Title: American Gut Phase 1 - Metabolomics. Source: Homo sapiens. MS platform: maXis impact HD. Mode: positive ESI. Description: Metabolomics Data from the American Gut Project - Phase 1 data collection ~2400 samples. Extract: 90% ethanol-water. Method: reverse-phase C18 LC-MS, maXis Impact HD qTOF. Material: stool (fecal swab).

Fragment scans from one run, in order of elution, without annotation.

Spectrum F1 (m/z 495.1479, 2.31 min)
```
81.0685   65
105.0683   51
123.0774   57
142.9398   42
196.0657   41
237.8690   29
240.8831   29
243.1289   39
266.0786   36
267.0631   77
267.1639   42
270.9047   39
300.9528   46
311.9457   44
327.1567   57
327.9186   77
368.6945   52
374.9518   55
375.2021   178
392.1003   39
413.0544   44
416.2869   51
417.2202   34
435.5130   41
459.8085   31
478.0165   39
493.1568   54
495.1463   1000
```

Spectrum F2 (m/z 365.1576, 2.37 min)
```
305.1574   125
363.1626   1000
365.1621   139
```

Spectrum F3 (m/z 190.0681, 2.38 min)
```
103.0206   74
115.0012   91
118.9998   61
126.0483   98
131.0056   52
139.0534   229
142.9817   44
148.0559   226
152.0606   147
159.0505   86
160.9872   54
161.0631   270
162.0645   84
163.0296   49
168.0539   120
190.0682   1000
```

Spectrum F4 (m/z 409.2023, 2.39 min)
```
153.9487   28
181.0375   28
189.0473   15
198.9414   24
202.9115   18
203.1818   24
205.9886   19
207.0550   25
228.8971   16
232.0430   39
233.0619   15
233.1493   32
251.0806   51
285.1189   22
321.1275   59
349.0704   23
359.1965   19
365.1040   19
365.1490   207
366.1522   22
367.2239   22
368.0788   17
368.2190   15
391.1949   444
392.1976   100
393.1963   20
407.2027   87
409.2064   1000
```

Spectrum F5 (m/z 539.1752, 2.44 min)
```
113.0594   22
133.0845   27
153.0342   36
171.1044   28
210.0557   25
239.0878   20
245.9140   38
310.9103   23
342.0501   22
347.7458   31
371.1588   38
374.9224   19
392.1919   24
402.9932   26
419.2274   137
420.2269   77
437.2312   75
438.2367   25
438.9255   24
439.2435   40
456.0982   31
459.2227   24
465.0766   22
485.9607   27
490.3625   44
493.0362   27
526.2534   23
539.1741   1000
```

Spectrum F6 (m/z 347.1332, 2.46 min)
```
101.0571   48
135.0956   29
155.0746   39
155.9892   47
171.0246   35
256.0263   26
259.0785   42
302.0645   58
303.1094   31
318.0357   48
318.9392   34
328.2123   82
345.1291   32
345.1724   56
347.1324   1000
```

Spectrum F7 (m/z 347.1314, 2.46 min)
```
119.0844   30
134.0626   34
179.0684   29
187.0557   37
202.0552   26
204.0058   24
224.9729   19
259.0898   21
281.0541   23
289.1070   21
299.0827   21
303.1088   30
304.0865   20
305.3681   22
322.9419   20
345.1603   26
345.2237   37
347.1306   1000
```

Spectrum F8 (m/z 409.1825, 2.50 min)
```
349.1841   73
407.1887   1000
409.1858   231
```

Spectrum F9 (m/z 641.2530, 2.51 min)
```
89.0606   286
133.0866   187
134.0927   37
156.0111   129
177.1130   214
271.0326   195
272.0324   32
283.1753   40
371.2269   1000
372.2306   214
639.1967   47
```

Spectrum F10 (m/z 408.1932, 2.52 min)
```
349.1839   486
350.1859   109
408.1924   1000
```

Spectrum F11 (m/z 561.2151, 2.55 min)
```
157.1109   71
162.1334   79
243.0991   60
245.0661   93
286.1195   76
293.0139   596
294.0131   249
295.0144   169
305.0603   63
307.0536   90
311.0276   123
312.0464   74
318.1165   79
363.0844   96
399.0775   63
403.0298   90
425.2216   76
445.7343   74
469.4778   96
476.5186   96
481.0774   74
481.2646   1000
481.9218   96
482.2631   112
500.0739   68
519.0210   74
557.9942   82
559.2465   112
```

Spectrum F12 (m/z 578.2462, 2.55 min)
```
133.0896   31
146.0809   36
189.0440   50
207.0574   56
232.9922   38
315.0377   43
390.3909   35
455.1975   39
461.2862   39
481.2020   63
481.2622   1000
482.2635   190
483.2697   44
497.2168   31
499.2261   54
509.1001   33
```

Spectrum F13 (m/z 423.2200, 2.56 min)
```
101.9613   34
268.9187   32
294.9550   30
303.0954   39
357.0160   34
363.1618   100
379.8686   30
391.1882   222
395.7477   35
397.9182   55
403.7161   43
421.1684   1000
423.2214   869
```

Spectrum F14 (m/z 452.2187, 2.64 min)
```
393.2098   549
394.2148   106
395.2141   25
452.2186   1000
```

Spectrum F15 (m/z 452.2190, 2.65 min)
```
393.2098   587
394.2094   82
452.2191   1000
```

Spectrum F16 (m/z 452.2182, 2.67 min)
```
297.0694   24
393.2108   482
394.2131   124
452.2194   1000
```

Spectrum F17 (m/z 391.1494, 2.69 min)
```
165.0567   164
167.0369   115
193.0085   153
198.9417   137
231.0277   115
237.9048   104
239.0825   98
249.0452   109
261.1296   87
271.0605   257
277.0399   137
277.1159   175
319.0674   93
319.1337   1000
320.1314   229
331.0773   126
333.1442   142
335.0605   104
336.9728   186
349.0607   93
360.6747   142
375.1564   104
383.1306   213
387.0293   87
389.1681   115
```

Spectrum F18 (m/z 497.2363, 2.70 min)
```
451.2124   40
495.2410   1000
497.2349   443
```

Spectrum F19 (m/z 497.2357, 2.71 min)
```
495.2416   1000
497.2357   477
```

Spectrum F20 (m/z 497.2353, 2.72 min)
```
437.2367   76
495.2417   1000
497.2390   177
```

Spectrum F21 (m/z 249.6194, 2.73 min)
```
89.0611   58
124.9905   56
126.0462   138
129.0537   64
139.0539   233
145.0163   67
146.0241   98
148.0583   136
151.0307   60
152.0593   98
153.0053   49
155.0018   89
161.0657   222
163.0292   280
174.0667   89
181.0383   89
183.0782   355
189.0429   386
195.0546   71
205.0938   720
207.0570   538
219.0813   71
219.8824   53
222.9919   49
227.1042   1000
231.0575   76
233.0692   311
248.1045   64
```

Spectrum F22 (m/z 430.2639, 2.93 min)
```
87.0449   1000
89.0467   51
89.0638   58
103.0376   181
131.0698   90
133.0862   296
135.0798   83
135.0989   68
147.0607   87
158.0372   60
175.0163   55
177.1107   128
211.0226   94
219.1241   115
220.1247   66
232.1284   53
261.1016   68
265.1640   66
284.1391   51
321.0292   66
353.1710   51
408.7194   60
412.7387   60
413.2333   667
414.2376   77
422.7028   66
428.2451   220
430.2602   337
```

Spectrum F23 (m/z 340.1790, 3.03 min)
```
89.0592   31
119.0504   6
129.0528   12
133.0857   16
142.0378   6
144.0792   9
162.9465   5
166.0924   6
177.1088   6
178.1216   5
186.9087   5
189.0422   9
221.1365   7
226.0655   6
233.0671   10
234.0724   5
277.7129   10
284.1826   5
317.1687   6
329.7028   5
337.6769   21
338.1760   22
338.6721   6
340.1792   1000
```

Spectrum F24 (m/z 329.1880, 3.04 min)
```
80.0557   36
87.0456   119
89.0599   1000
90.0634   85
98.9748   30
102.0604   38
121.0877   30
122.0638   33
133.0869   476
134.0926   61
144.0776   547
145.0762   32
151.0984   31
152.0793   38
155.1033   36
166.0917   419
177.1110   390
181.0651   31
188.1049   77
190.9676   31
221.1371   118
229.0943   31
232.1282   55
241.0442   30
283.1746   67
284.1877   34
309.1786   51
329.1878   119
```

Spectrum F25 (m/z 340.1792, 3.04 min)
```
89.0600   23
90.0656   7
133.0827   12
134.0863   5
144.0774   10
155.0672   6
166.0919   16
172.0162   5
175.0953   6
177.1135   15
181.0605   8
188.1006   6
188.9598   7
189.1074   7
198.0942   7
207.0542   13
221.1469   6
242.1175   6
264.9939   6
317.3773   5
318.2978   10
338.1701   24
338.3372   5
340.1786   1000
```

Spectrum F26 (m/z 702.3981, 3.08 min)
```
698.4567   24
699.3412   15
702.3975   1000
```

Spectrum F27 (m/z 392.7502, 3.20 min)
```
80.0550   111
87.0457   51
89.0601   928
90.0612   63
111.0729   40
124.0782   62
131.0679   65
131.0881   38
133.0376   40
133.0869   1000
134.0910   73
144.0768   105
146.0929   71
155.0993   195
166.0918   98
175.0997   42
177.1129   465
188.1080   38
199.1263   183
221.1387   239
243.1515   94
265.1638   87
309.1890   36
331.1797   35
353.2123   39
384.2337   106
391.1967   445
392.7481   40
```

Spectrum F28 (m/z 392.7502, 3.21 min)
```
80.0548   134
87.0451   41
89.0601   1000
90.0630   45
102.0686   97
124.0807   94
131.0722   31
133.0858   758
134.0926   45
144.0768   41
146.0946   48
155.0986   129
166.0908   93
175.0961   45
177.1126   423
188.1043   153
199.1256   189
210.1161   36
221.1388   242
243.1544   133
265.1621   62
384.2327   101
391.1966   64
```

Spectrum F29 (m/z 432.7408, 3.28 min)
```
80.0541   281
89.0608   475
103.0386   715
103.0777   259
133.0847   1000
166.0901   308
168.1039   156
177.1138   688
188.1033   331
190.0696   194
195.0914   346
210.1226   361
217.1015   228
221.1433   259
232.1327   289
240.1121   156
305.1625   228
315.3659   163
355.2169   171
370.2202   182
371.2412   156
379.1322   163
380.7959   190
402.2175   266
415.2310   198
424.2390   479
424.7248   171
429.7413   175
```

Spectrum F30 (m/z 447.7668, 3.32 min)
```
89.0599   1000
124.0812   118
133.0854   496
144.0785   237
147.0646   71
155.1010   89
166.0901   217
173.0816   74
175.0946   66
177.1138   356
188.1050   321
207.0497   53
210.1169   177
217.1078   81
221.1396   78
222.1414   70
232.1279   159
239.1215   75
243.1469   99
254.1421   164
265.1653   60
276.1594   130
428.2650   162
428.7554   55
436.7805   136
437.2839   52
439.2601   395
439.7512   138
```

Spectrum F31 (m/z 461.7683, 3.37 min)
```
87.0452   53
89.0603   1000
90.0625   33
102.0692   45
124.0805   74
131.0742   73
133.0868   966
134.0897   66
144.0769   183
155.0713   31
155.0977   92
166.0903   391
175.0967   101
177.1107   397
178.1201   32
188.1054   152
199.1244   31
210.1168   189
221.1413   214
232.1306   107
243.1478   45
254.1406   67
265.1669   44
283.1729   46
309.6956   43
397.2412   51
450.7773   77
459.3047   34
```

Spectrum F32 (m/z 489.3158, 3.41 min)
```
89.0599   896
90.0632   91
103.0400   158
124.0795   86
131.0740   109
133.0870   1000
134.0905   78
147.0652   75
166.0887   105
177.1129   612
188.1005   131
195.0936   109
199.1248   76
210.0957   96
210.1169   167
221.1371   281
232.1297   162
243.1545   122
254.1435   217
265.1656   77
461.2602   103
469.7576   100
472.2853   165
480.8049   285
481.3036   119
483.2769   381
483.7831   226
487.7593   84
```

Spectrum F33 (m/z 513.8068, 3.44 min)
```
80.0562   57
89.0605   1000
124.0809   47
133.0868   890
134.0901   45
144.0770   143
166.0908   271
177.1142   499
188.1045   222
199.1240   71
203.1287   39
210.1187   257
221.1400   135
232.1297   181
243.1543   44
254.1437   209
276.1600   116
298.1719   60
480.8040   56
502.8215   168
503.3150   128
503.8213   61
505.2951   521
505.7971   479
506.3012   132
506.8023   69
512.2484   39
```

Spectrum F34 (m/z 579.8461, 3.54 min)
```
80.0542   103
87.0455   107
89.0595   771
131.0695   78
133.0856   1000
144.0794   109
166.0920   141
177.1107   427
193.0479   56
210.1172   146
221.1408   89
232.1302   132
233.0732   52
237.0732   57
239.1534   68
251.0771   64
254.1436   156
265.1642   140
276.1561   100
327.2092   52
560.8461   86
568.8480   120
569.3609   145
571.3333   491
571.8348   194
577.3687   207
577.8781   96
579.8463   759
```

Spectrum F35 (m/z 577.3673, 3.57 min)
```
87.0451   157
89.0607   750
103.0393   165
133.0876   1000
144.0791   106
147.0626   95
166.0922   231
177.1132   456
188.1026   187
199.1287   103
221.1391   215
232.1265   71
243.1523   72
254.1449   82
276.1534   89
320.1857   71
560.3464   124
560.8431   71
568.8618   273
569.3664   190
569.8569   106
571.3348   316
571.8328   93
572.3394   89
574.2947   96
575.3170   72
575.8098   67
577.3661   170
```

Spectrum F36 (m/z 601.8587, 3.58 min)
```
87.0456   91
89.0606   615
124.0833   62
133.0862   753
144.0781   139
155.1007   87
166.0915   212
177.1130   521
188.1030   104
210.1180   175
221.1373   151
232.1286   190
243.1499   65
254.1453   94
276.1540   91
309.1903   62
571.3337   62
582.3517   73
582.8599   56
590.8674   283
591.3752   226
591.8740   73
593.3486   605
593.8470   297
594.3495   146
599.3780   142
599.8782   174
601.8584   1000
```

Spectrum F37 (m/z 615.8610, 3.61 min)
```
87.0458   83
89.0605   931
102.0674   71
124.0815   72
133.0863   1000
144.0774   98
161.1155   73
166.0895   85
175.0977   88
177.1134   565
178.1179   104
188.1019   143
199.1240   73
210.1167   161
221.1387   232
222.1424   72
232.1284   162
243.1518   120
254.1441   93
265.1708   107
276.1534   87
283.1761   73
295.6941   58
309.1942   57
612.3196   67
612.8818   96
613.3848   112
615.8618   143
```

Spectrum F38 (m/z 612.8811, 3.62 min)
```
80.0550   67
87.0449   102
89.0600   1000
102.0689   71
103.0409   98
124.0786   61
131.0697   81
133.0856   861
134.0909   71
144.0777   107
155.1001   124
166.0908   174
175.0987   65
177.1129   529
188.1033   139
199.1285   121
210.1187   67
221.1414   167
230.1471   49
232.1290   214
235.1163   46
254.1426   92
265.1646   130
276.1615   55
295.6924   67
309.1877   66
611.3284   316
612.8846   119
```

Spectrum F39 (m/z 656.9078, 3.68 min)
```
87.0463   111
89.0606   730
103.0408   71
117.0907   59
124.0805   72
131.0713   63
133.0862   1000
146.0921   77
166.0892   76
175.0942   72
177.1128   453
188.0965   57
199.1279   224
219.1241   64
221.1400   241
232.1317   131
252.1676   70
254.1414   129
265.1662   58
276.1501   82
283.1760   65
309.1857   85
353.2141   80
645.3789   57
648.3918   83
653.8954   61
655.3583   210
656.9033   219
```

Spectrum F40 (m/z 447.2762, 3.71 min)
```
80.0561   266
87.0453   97
89.0599   1000
90.0657   70
102.0692   382
111.0752   41
117.0971   39
124.0822   295
131.0694   37
133.0874   795
144.0791   99
146.0950   261
155.1003   430
166.0895   74
168.1086   59
175.0966   52
177.1122   596
178.1204   37
188.1028   51
199.1254   175
210.1144   145
221.1402   56
257.0992   38
275.1083   55
387.1420   62
415.2365   33
445.1508   53
445.2081   588
```

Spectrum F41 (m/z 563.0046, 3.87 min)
```
80.0547   195
87.0454   186
89.0603   1000
90.0620   85
102.0692   152
124.0807   192
131.0699   92
133.0847   737
144.0754   216
146.0947   104
155.0979   159
166.0898   164
168.1078   67
177.1123   720
188.1061   196
199.1281   79
210.1194   171
219.1112   58
221.1377   319
232.1275   172
239.1478   58
243.1501   140
254.1451   175
265.1658   116
276.1541   130
320.1814   66
371.2348   77
557.6610   83
```

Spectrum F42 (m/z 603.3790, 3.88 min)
```
89.0608   158
125.0963   49
133.0860   86
177.1125   57
197.1178   50
215.1283   1000
216.1322   97
221.1423   36
241.1466   35
259.1542   180
303.1822   74
567.3373   104
585.3473   208
586.3554   68
603.3779   169
```

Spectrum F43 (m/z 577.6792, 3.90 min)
```
80.0561   121
89.0601   836
90.0642   85
102.0683   193
103.0400   57
113.0615   41
117.0905   69
124.0803   198
133.0872   1000
144.0772   85
146.0947   218
152.0629   57
155.0989   190
166.0915   135
175.0872   43
177.1119   587
185.1181   41
188.1104   92
190.1101   41
199.1269   136
210.1117   60
219.1233   87
221.1411   184
232.1310   142
243.1537   140
265.1671   78
292.8405   57
353.2145   63
```

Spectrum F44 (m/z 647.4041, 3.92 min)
```
89.0591   109
133.0854   143
177.1160   44
197.1217   40
215.1282   1000
216.1319   132
259.1551   94
303.1803   179
347.2046   70
391.2339   47
611.3652   122
629.3699   141
630.3731   51
647.3984   154
```

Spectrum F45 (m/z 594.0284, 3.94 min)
```
80.0544   143
89.0605   1000
102.0663   57
120.0747   66
124.0818   346
131.0712   90
133.0867   723
134.0879   77
146.0943   236
155.0994   255
156.1043   65
175.0963   190
177.1130   839
186.1229   69
199.1277   283
210.1187   55
220.1211   61
221.1397   565
232.1302   131
243.1477   270
254.1483   62
265.1706   131
285.2478   55
287.1743   153
309.0789   55
309.1913   110
355.1710   63
591.3404   70
```

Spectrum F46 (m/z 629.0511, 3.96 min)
```
87.0456   286
89.0607   387
90.0646   77
102.0721   69
111.0709   66
117.0900   171
124.0820   90
131.0709   69
133.0850   1000
144.0795   76
146.0923   123
155.0994   266
168.1033   65
177.1124   428
199.1273   113
215.1182   94
219.1256   74
221.1383   184
232.1281   87
243.1408   110
256.1606   101
265.1673   83
275.1893   70
325.1159   64
349.2201   69
393.2045   110
621.7078   69
624.0421   91
```

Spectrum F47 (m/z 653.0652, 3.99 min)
```
80.0548   218
87.0443   191
89.0608   1000
102.0677   238
131.0686   160
133.0867   982
134.0893   156
144.0785   144
155.1000   124
161.1235   91
168.1087   147
177.1113   800
190.1225   91
199.1180   198
210.1196   93
219.1205   127
221.1373   902
232.1273   173
243.1540   200
265.1613   129
285.0503   84
292.8172   140
305.8676   98
309.1907   127
353.2248   135
424.7014   91
651.3524   287
651.3835   222
```

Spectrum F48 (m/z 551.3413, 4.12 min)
```
87.0440   77
89.0584   140
90.0636   55
91.0702   48
101.0585   50
102.0686   45
107.0897   53
124.0741   53
133.0845   97
147.0437   55
155.1031   98
159.1062   53
177.1132   77
199.1338   1000
200.1357   269
201.1201   48
202.1208   49
221.1376   56
243.1173   50
287.1921   50
320.1838   48
331.2123   95
484.5058   56
548.2689   85
548.3188   171
549.1580   59
549.2623   55
549.3517   60
```

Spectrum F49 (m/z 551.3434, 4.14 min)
```
87.0475   113
89.0618   88
115.0738   45
119.0889   75
133.0856   115
177.1115   127
179.1185   45
183.1360   72
199.1344   1000
200.1353   191
231.1420   67
240.1897   49
261.1278   46
265.1472   52
289.1742   46
292.6976   48
358.1853   58
404.2389   55
427.2094   54
437.2793   48
488.1691   52
490.1363   48
526.9852   48
532.5645   63
536.9187   76
548.2726   48
548.3142   212
549.3066   55
```

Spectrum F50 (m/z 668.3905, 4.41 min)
```
83.0520   54
133.0858   191
143.1099   56
166.0842   57
167.1120   76
172.7967   54
174.1882   54
177.1125   54
210.1104   67
211.1489   76
229.1194   53
294.8343   66
317.6993   61
329.8701   53
335.1459   62
341.8510   95
387.1531   56
429.1708   71
446.6698   56
457.1902   56
622.0377   61
644.1332   62
659.3425   64
664.7513   64
665.3556   64
665.3848   59
666.7795   53
668.3917   1000
```

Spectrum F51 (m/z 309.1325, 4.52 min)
```
107.0880   138
109.0645   54
117.0700   56
119.0839   61
126.1032   45
173.0961   63
183.0455   45
187.1092   59
247.1290   90
248.1365   63
249.1054   264
251.1667   38
307.1480   79
309.1336   1000
```
